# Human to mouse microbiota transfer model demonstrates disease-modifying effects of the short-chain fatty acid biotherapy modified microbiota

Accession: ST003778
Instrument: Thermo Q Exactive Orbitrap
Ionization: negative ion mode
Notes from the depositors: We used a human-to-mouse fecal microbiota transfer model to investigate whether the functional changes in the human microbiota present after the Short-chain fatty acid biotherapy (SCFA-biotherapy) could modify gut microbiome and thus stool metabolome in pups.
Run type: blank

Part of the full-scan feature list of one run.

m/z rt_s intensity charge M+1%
237.1112 218 4.2e4 - -
160.9694 218 3.7e4 - -
377.1579 219 3.9e4 - -
317.2123 220 4.1e4 - -
213.1496 220 4.0e4 - -
237.1765 220 3.8e4 - -
179.0347 220 3.7e4 - -
238.9130 221 3.9e4 - -
234.1583 221 3.9e4 - -
227.1656 221 3.7e4 - -
99.0814 222 1.2e5 - -
211.1339 222 9.0e4 - -
714.4750 222 5.5e4 - -
212.0751 222 3.8e4 - -
272.0181 222 3.7e4 - -
205.1232 222 3.6e4 - -
303.2329 223 1.3e5 - -
133.0518 223 9.5e4 - -
110.0358 223 8.9e4 - -
348.8826 224 4.5e4 - -
327.1816 224 3.8e4 - -
251.1647 225 9.2e4 - -
169.1233 225 7.5e4 - -
187.1338 225 4.7e4 - -
282.9107 225 3.8e4 - -
540.8128 225 3.7e4 - -
319.2275 226 5.8e4 - -
100.0402 226 4.8e4 - -
253.1443 228 7.9e4 - -
157.1353 228 7.2e4 - -
303.1964 228 7.0e4 - -
263.1290 228 4.4e4 - -
183.1389 228 4.3e4 - -
305.2486 228 4.2e4 - -
248.9730 228 3.9e4 - -
281.2647 228 3.6e4 - -
158.1197 229 3.6e4 - -
225.1498 230 7.3e4 - -
742.4997 230 5.5e4 - -
419.8727 230 5.0e4 - -
